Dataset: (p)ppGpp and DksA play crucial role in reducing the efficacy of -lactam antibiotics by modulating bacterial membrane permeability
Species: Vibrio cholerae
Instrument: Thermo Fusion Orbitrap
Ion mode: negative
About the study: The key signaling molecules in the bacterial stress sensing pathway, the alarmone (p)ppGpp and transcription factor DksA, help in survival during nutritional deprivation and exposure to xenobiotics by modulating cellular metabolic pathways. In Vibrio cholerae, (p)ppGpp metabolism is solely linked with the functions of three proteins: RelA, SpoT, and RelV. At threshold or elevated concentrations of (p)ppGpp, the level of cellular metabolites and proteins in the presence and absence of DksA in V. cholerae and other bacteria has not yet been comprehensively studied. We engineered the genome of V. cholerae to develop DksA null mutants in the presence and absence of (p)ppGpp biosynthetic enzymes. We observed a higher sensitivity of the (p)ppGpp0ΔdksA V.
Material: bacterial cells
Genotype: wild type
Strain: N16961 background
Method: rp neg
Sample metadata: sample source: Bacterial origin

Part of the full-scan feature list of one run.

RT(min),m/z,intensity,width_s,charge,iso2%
1.29,229.9524,1.4e4,7,-,-
1.29,301.9345,1.4e4,7,-,-
1.29,90.9925,1.4e4,27,-,-
1.29,430.0174,1.1e4,18,-,-
1.29,90.9953,1.1e4,30,-,-
1.29,121.9439,9.7e3,58,-,-
1.29,224.9993,9.2e3,7,-,-
1.29,434.9443,7.2e3,14,-,-
1.29,369.9219,5.9e3,7,-,-
1.29,135.0299,4.6e3,23,-,-
1.29,91.2348,4.3e3,39,-,-
1.29,99.0449,4.0e3,27,-,-
1.32,328.0587,1.3e4,11,-,-
1.32,234.0621,1.2e4,12,-,-
1.32,536.8229,6.8e3,48,-,-
1.32,209.9354,3.8e3,19,-,-
1.32,318.1307,3.2e3,12,-,-
1.32,211.0225,2.9e3,11,-,-
1.35,236.9296,2.2e4,188,-,-
1.35,148.0437,1.6e4,9,-,-
1.35,170.8708,1.5e4,53,-,-
1.35,325.0890,1.0e4,9,-,-
1.35,216.0313,1.0e4,7,-,-
1.35,293.9742,9.3e3,7,-,-
1.35,292.9664,9.2e3,7,-,-
1.35,98.9557,8.6e3,83,-,-
1.35,208.9317,8.0e3,28,-,-
1.35,249.0552,5.3e3,11,-,-
1.35,159.8867,4.8e3,27,-,-
1.35,116.9207,4.7e3,12,-,-
1.35,617.2223,3.4e3,16,-,-
1.38,342.8776,3.0e4,7,-,-
1.38,137.0355,2.6e4,14,-,-
1.38,282.8664,2.6e4,7,-,-
1.38,267.9551,2.4e4,7,-,-
1.38,179.9833,2.1e4,7,-,-
1.38,118.0508,1.6e4,14,-,-
1.38,148.9187,1.5e4,78,-,-
1.38,221.9469,1.5e4,57,-,-
1.38,257.9998,1.3e4,7,-,-
1.38,247.8974,1.2e4,5,-,-
1.38,309.8565,1.1e4,64,-,-
1.38,218.0670,1.1e4,11,-,-
1.38,209.9190,9.4e3,60,-,-
1.38,308.9584,8.4e3,7,-,-
1.38,308.0988,8.4e3,11,-,-
1.38,166.0508,7.7e3,9,-,-
1.38,126.8808,6.9e3,25,-,-
1.38,136.8944,5.8e3,30,-,-
1.38,162.8933,4.5e3,110,-,-
1.38,196.9218,4.3e3,53,-,-
1.41,344.8746,2.3e4,7,-,-
1.41,284.8634,2.3e4,7,-,-
1.41,292.8953,1.9e4,7,-,-
1.41,269.9556,1.5e4,7,-,-
1.41,294.8923,1.4e4,7,-,-
1.41,284.9579,1.4e4,7,-,-
1.41,348.8594,1.2e4,60,-,-
1.41,189.0404,1.2e4,16,-,-
1.41,198.9364,1.1e4,62,-,-
1.41,246.9549,9.4e3,9,-,-
1.41,420.0097,8.6e3,21,-,-
1.41,700.0775,8.5e3,18,-,-
1.41,286.8605,7.5e3,7,-,-
1.41,452.0204,7.3e3,27,-,-
1.41,195.9679,6.3e3,28,-,-
1.41,141.0192,3.8e3,48,-,-
1.41,181.9471,3.5e3,18,-,-
1.44,215.0174,2.9e4,9,-,-
1.44,194.9243,2.1e4,74,-,-
1.44,430.0385,1.5e4,12,-,-
1.44,136.8630,1.5e4,28,-,-
1.44,169.0118,1.5e4,9,-,-
1.44,91.0137,1.4e4,27,-,-
1.44,224.9214,1.3e4,64,-,-
1.44,236.9995,1.2e4,14,-,-
1.44,236.9266,1.2e4,184,-,-
1.44,506.9733,1.2e4,23,-,-
1.44,232.0076,1.2e4,9,-,-
1.44,461.9760,8.1e3,23,-,-
1.44,447.0286,7.5e3,21,-,-
1.44,204.9885,6.7e3,7,-,-
1.44,240.0491,6.5e3,12,-,-
1.44,416.8469,6.1e3,60,-,-
1.44,85.0293,6.0e3,28,-,-
1.44,262.9119,5.9e3,80,-,-
1.44,90.7735,5.3e3,14,-,-
1.44,350.8584,5.2e3,69,-,-
1.44,311.8520,5.1e3,51,-,-
1.44,528.9554,4.9e3,18,-,-
1.44,511.7925,3.7e3,12,-,-
1.44,297.9008,3.5e3,7,-,-
1.44,731.0070,3.4e3,11,-,-
1.47,245.9470,3.1e4,19,-,-
1.47,203.9366,1.2e4,62,-,-
1.47,166.9243,4.4e3,46,-,-
1.47,226.8239,3.4e3,7,-,-
1.50,229.8742,2.3e4,21,-,-
1.50,173.0085,1.9e4,7,-,-
1.50,130.0508,1.2e4,188,-,-
1.50,554.0780,1.2e4,9,-,-
1.50,282.8413,7.2e3,23,-,-
1.50,112.0402,5.1e3,27,-,-
1.50,146.9316,5.0e3,51,-,-
1.50,294.9405,4.1e3,12,-,-
1.50,201.9570,4.0e3,11,-,-
1.50,203.1038,3.5e3,12,-,-
1.50,226.9003,2.9e3,21,-,-
1.53,167.0210,9.0e3,9,-,-
1.53,457.9404,7.9e3,11,-,-
1.53,285.9424,7.4e3,14,-,-
1.53,342.9597,5.2e3,9,-,-
1.53,310.9788,4.3e3,11,-,-
1.53,261.8133,4.2e3,23,-,-
1.53,258.9949,4.1e3,7,-,-
1.53,193.0263,3.2e3,12,-,-
1.56,216.8804,1.4e4,19,-,-
1.56,290.9449,1.4e4,14,-,-
1.56,292.9451,1.1e4,14,-,-
1.56,297.9794,9.3e3,14,-,-
1.56,148.9389,7.8e3,69,-,-
1.56,184.9159,7.1e3,64,-,-
1.56,113.0606,5.5e3,76,-,-
1.56,280.9159,4.4e3,9,-,-
1.56,190.9870,4.3e3,9,-,-
1.56,288.9874,4.1e3,11,-,-
1.56,150.9343,4.0e3,18,-,-
1.56,347.8954,2.9e3,9,-,-
1.59,280.9893,3.1e4,14,-,-
1.59,161.0454,1.7e4,14,-,-
1.59,245.8949,1.1e4,18,-,-
1.59,257.0435,9.7e3,11,-,-
1.59,434.8593,9.0e3,12,-,-
1.59,232.9884,8.3e3,12,-,-
1.59,379.9063,6.0e3,14,-,-
1.59,328.9709,5.2e3,11,-,-
1.59,331.9478,4.6e3,9,-,-
1.59,186.9340,4.4e3,99,-,-
1.59,191.0518,3.8e3,9,-,-
1.59,157.9671,3.5e3,9,-,-
1.59,218.8771,3.1e3,19,-,-
1.59,92.0097,2.8e3,16,-,-
1.59,68.9955,2.8e3,16,-,-
1.62,243.8995,3.2e4,18,-,-
1.62,171.0298,3.2e4,19,-,-
1.62,213.0017,3.0e4,16,-,-
1.62,279.9081,2.5e4,14,-,-
1.62,248.9785,2.1e4,14,-,-
1.62,275.9975,2.0e4,14,-,-
1.62,221.0668,1.9e4,12,-,-
1.62,405.0290,1.7e4,14,-,-
1.62,435.9585,1.6e4,12,-,-
1.62,199.9414,1.5e4,14,-,-
1.62,287.9416,1.4e4,14,-,-
1.62,312.9268,1.2e4,14,-,-
1.62,306.9270,9.8e3,12,-,-
1.62,261.9419,9.6e3,19,-,-
1.62,281.9051,8.5e3,11,-,-
1.62,129.9362,8.1e3,67,-,-
1.62,270.9605,7.5e3,12,-,-
1.62,184.9547,7.2e3,14,-,-
1.62,389.8618,6.6e3,12,-,-
1.62,267.9289,6.5e3,12,-,-
1.62,284.0625,6.4e3,12,-,-
1.62,374.9144,6.2e3,12,-,-
1.62,284.8384,6.1e3,21,-,-
1.62,260.9834,6.0e3,12,-,-
1.62,260.1617,5.8e3,14,-,-
1.62,276.9290,5.7e3,11,-,-
1.62,380.9141,5.1e3,9,-,-
1.62,161.9620,4.1e3,9,-,-
1.65,173.0090,3.3e4,12,-,-
1.65,144.9233,1.6e4,64,-,-
1.65,363.0350,1.3e4,14,-,-
1.65,274.9724,1.1e4,16,-,-
1.65,245.1144,9.5e3,12,-,-
1.65,201.8020,7.7e3,19,-,-
1.65,250.9755,6.5e3,12,-,-
1.65,149.0454,6.5e3,7,-,-
1.65,447.8937,4.8e3,14,-,-
1.65,168.9489,4.4e3,46,-,-
1.65,330.8994,3.2e3,62,-,-
1.65,457.8491,3.1e3,12,-,-
1.67,224.8270,1.0e4,27,-,-
1.67,237.9304,9.8e3,195,-,-
1.67,232.9148,5.3e3,30,-,-
1.67,173.0567,4.8e3,9,-,-
1.67,149.0243,4.5e3,60,-,-
1.67,154.9281,4.4e3,14,-,-
1.67,214.8926,4.4e3,37,-,-
1.67,153.8684,4.4e3,32,-,-
1.67,410.8127,3.9e3,16,-,-
1.67,316.8747,3.3e3,7,-,-
1.70,252.9164,3.3e4,161,-,-
1.70,273.1206,1.5e4,18,-,-
1.70,103.9200,1.2e4,278,-,-
1.70,192.9898,9.3e3,7,-,-
1.70,171.0080,9.0e3,7,-,-
1.70,163.8973,8.2e3,55,-,-
1.70,232.9340,6.6e3,12,-,-
1.70,153.8998,5.2e3,48,-,-
1.70,138.9067,5.1e3,48,-,-
1.70,128.8779,4.5e3,44,-,-
1.70,421.8837,4.3e3,41,-,-
1.70,233.9470,3.8e3,7,-,-
1.73,220.0089,1.6e4,9,-,-
1.73,136.0281,1.5e4,9,-,-
1.73,325.8624,1.5e4,30,-,-
1.73,347.9413,1.4e4,9,-,-
1.73,279.9539,1.3e4,9,-,-
1.73,272.9591,1.1e4,21,-,-
1.73,325.9594,1.1e4,7,-,-
1.73,372.0703,1.0e4,16,-,-
1.73,260.9774,8.8e3,9,-,-
1.73,234.9562,8.5e3,9,-,-
1.73,287.9964,8.2e3,7,-,-
1.73,261.8511,8.0e3,62,-,-
1.73,415.9288,7.2e3,7,-,-
1.73,185.9939,7.1e3,7,-,-
1.73,238.9317,5.8e3,23,-,-
1.73,348.9491,5.7e3,7,-,-
1.73,338.8592,5.4e3,37,-,-
1.73,277.9676,4.8e3,7,-,-
1.73,236.9565,4.8e3,7,-,-
1.73,211.9145,4.3e3,48,-,-
1.73,165.8943,4.0e3,12,-,-
1.73,117.9357,3.9e3,51,-,-
1.73,324.8463,3.7e3,16,-,-
1.76,196.0227,3.1e4,11,-,-
1.76,352.8538,2.7e4,64,-,-
1.76,229.8743,2.6e4,30,-,-
1.76,275.8799,2.3e4,48,-,-
1.76,181.0367,1.5e4,9,-,-
1.76,173.9261,1.3e4,42,-,-
1.76,420.8413,1.2e4,44,-,-
1.76,150.9827,1.1e4,42,-,-
1.76,92.0252,1.1e4,9,-,-
1.76,242.8876,1.1e4,34,-,-
1.76,231.8714,1.0e4,50,-,-
1.76,439.8887,5.5e3,44,-,-
1.76,227.9602,5.3e3,7,-,-
1.76,290.8741,5.2e3,12,-,-
1.76,246.8645,4.8e3,34,-,-
1.76,244.8846,4.1e3,19,-,-
1.76,309.8797,3.8e3,30,-,-
1.76,112.0038,3.4e3,12,-,-
1.76,243.9563,3.2e3,25,-,-
1.76,327.8771,2.6e3,11,-,-
1.76,155.0712,2.5e3,14,-,-
1.79,102.0195,2.9e4,172,-,-
1.79,228.9603,1.4e4,46,-,-
1.79,213.0130,1.1e4,12,-,-
1.79,161.8498,9.1e3,35,-,-
1.79,277.8769,8.3e3,50,-,-
1.79,292.9090,7.9e3,37,-,-
1.79,224.9088,7.4e3,46,-,-
1.79,234.8558,6.0e3,28,-,-
1.79,92.9278,5.0e3,32,-,-
1.79,370.8861,4.6e3,28,-,-
1.79,181.0717,3.2e3,27,-,-
1.79,177.8447,2.8e3,21,-,-
1.82,267.8481,2.6e4,48,-,-
1.82,91.0140,2.0e4,7,-,-
1.82,125.8730,1.8e4,44,-,-
1.82,197.8898,1.7e4,50,-,-
1.82,247.0461,1.2e4,12,-,-
1.82,187.8736,1.2e4,25,-,-
1.82,127.8701,1.1e4,39,-,-
1.82,189.9315,1.1e4,257,-,-
1.82,143.9353,9.5e3,188,-,-
1.82,189.8706,7.2e3,35,-,-
1.82,219.8627,6.7e3,23,-,-
1.82,177.0404,6.2e3,34,-,-
1.82,163.8468,6.0e3,46,-,-
1.82,243.0988,6.0e3,14,-,-
1.82,213.8732,5.4e3,44,-,-
1.82,203.8444,4.6e3,32,-,-
1.82,608.0798,4.5e3,25,-,-
1.82,305.8609,4.2e3,23,-,-
1.82,209.9491,3.9e3,25,-,-
1.82,333.9383,3.3e3,28,-,-
1.82,384.9355,3.2e3,18,-,-
1.85,160.0614,3.3e4,12,-,-
1.85,248.9606,1.8e4,51,-,-
1.85,205.9359,1.5e4,166,-,-
1.85,226.9093,1.1e4,48,-,-
1.85,208.9346,8.6e3,85,-,-
1.85,232.8587,7.1e3,50,-,-
1.85,159.9792,7.0e3,62,-,-
1.85,102.9333,6.7e3,99,-,-
1.85,288.1202,6.3e3,11,-,-
1.85,248.8873,5.5e3,44,-,-
1.85,119.9074,5.4e3,57,-,-
1.85,492.8055,4.1e3,27,-,-
1.85,266.8510,3.9e3,12,-,-
1.85,307.8959,3.8e3,23,-,-
1.85,196.8848,3.2e3,25,-,-
1.85,182.9193,3.1e3,21,-,-
1.85,329.8386,2.8e3,19,-,-
1.88,116.0352,3.0e4,163,-,-
1.88,245.8950,1.1e4,21,-,-
1.88,362.8755,8.5e3,78,-,-
1.88,325.9013,6.2e3,96,-,-
1.88,199.8869,6.2e3,28,-,-
1.88,289.8857,5.4e3,188,-,-
1.88,163.9134,3.8e3,30,-,-
1.88,391.8879,3.4e3,25,-,-
1.91,277.9368,1.8e4,11,-,-
1.91,252.9968,1.8e4,9,-,-
1.91,335.8566,1.3e4,9,1,71
1.91,133.0505,1.0e4,9,-,-
1.91,279.8395,6.6e3,7,-,-
1.91,248.9834,6.5e3,11,-,-
1.91,395.9012,6.1e3,9,-,-
1.91,240.8765,5.8e3,7,-,-
1.91,175.9594,5.8e3,58,-,-
1.91,320.8645,5.8e3,80,-,-
1.91,297.9005,5.7e3,14,-,-
1.91,282.9162,5.6e3,9,-,-
1.91,231.0987,4.7e3,11,-,-
1.91,284.8383,4.0e3,12,-,-
1.91,94.9948,4.0e3,32,-,-
1.91,104.9279,3.5e3,34,-,-
1.94,305.9318,3.5e4,11,-,-
1.94,161.0091,2.4e4,11,-,-
1.94,159.0298,2.0e4,14,-,-
1.94,275.8453,1.9e4,9,-,-
1.94,277.8424,1.9e4,9,-,-
1.94,250.9787,1.8e4,11,-,-
1.94,231.0148,1.6e4,7,-,-
1.94,327.9137,1.4e4,11,-,-
1.94,214.9286,1.2e4,9,-,-
1.94,244.9617,1.1e4,9,-,-
1.94,285.8740,1.0e4,9,-,-
1.94,260.9340,9.8e3,9,-,-
1.94,355.9142,8.5e3,7,-,-
1.94,296.9148,7.5e3,9,-,-
1.94,301.9373,6.4e3,9,-,-
1.94,345.8855,5.0e3,11,-,-
1.94,173.1183,3.4e3,11,-,-
1.94,556.8162,2.9e3,16,-,-
1.97,136.8630,1.2e4,16,-,-
1.97,295.9050,6.3e3,50,-,-
1.97,114.9897,5.9e3,34,-,-
1.97,261.8133,4.9e3,42,-,-
1.97,147.9628,4.1e3,50,-,-
2.00,119.9468,3.0e4,62,-,-
2.00,179.9362,1.8e4,170,-,-
2.00,90.9953,1.3e4,18,-,-
2.00,189.0404,4.6e3,11,-,-
2.00,428.9780,3.4e3,9,-,-
2.00,331.0586,3.3e3,11,-,-
2.00,138.8600,3.1e3,9,-,-
2.00,322.8870,2.9e3,12,-,-
2.00,588.0751,2.9e3,19,-,-
2.03,146.9233,3.2e4,110,-,-
2.03,371.9012,2.2e4,50,-,-
2.03,137.0355,1.2e4,12,-,-
2.03,345.9425,6.9e3,7,-,-
2.03,396.8913,6.6e3,18,-,-
2.03,343.8936,5.6e3,32,-,-
2.03,283.9134,5.5e3,44,-,-
2.03,342.8250,5.4e3,39,-,-
2.03,160.8436,5.0e3,53,-,-
2.03,367.9065,4.3e3,41,-,-
2.03,220.8451,4.1e3,18,-,-
2.03,232.9446,4.0e3,12,-,-
2.03,209.9268,4.0e3,25,-,-
2.03,327.9207,3.7e3,12,-,-
2.03,411.8813,3.7e3,23,-,-
2.03,324.8812,3.5e3,28,-,-
2.03,393.8498,2.6e3,16,-,-
2.06,267.9994,3.0e4,7,-,-
2.06,307.8562,2.5e4,53,-,-
2.06,314.0050,2.2e4,9,-,-
2.06,207.9187,1.8e4,58,-,-
2.06,209.8338,1.6e4,50,-,-
2.06,375.8781,1.1e4,42,-,-
2.06,309.0132,1.0e4,7,-,-
2.06,215.1038,9.2e3,14,-,-
2.06,390.9400,8.8e3,9,-,-
2.06,335.9869,8.7e3,7,-,-
2.06,228.0069,8.6e3,7,-,-
2.06,101.9408,8.4e3,64,-,-
2.06,310.9312,7.6e3,41,-,-
2.06,259.9338,5.5e3,53,-,-
2.06,297.8273,5.5e3,48,-,-
2.06,443.8656,5.4e3,28,-,-
2.06,320.9039,5.4e3,50,-,-
2.06,378.9186,5.1e3,27,-,-
2.06,327.8594,5.1e3,27,-,-
2.06,169.8336,5.0e3,25,-,-
2.06,361.8723,4.9e3,23,-,-
2.06,265.9508,4.9e3,28,-,-
2.06,209.9354,4.6e3,34,-,-
2.06,316.8748,3.4e3,12,-,-
2.06,401.0160,3.4e3,23,-,-
2.06,150.9343,3.0e3,18,-,-
2.09,233.9309,3.3e4,196,-,-
2.09,188.0565,1.7e4,11,-,-
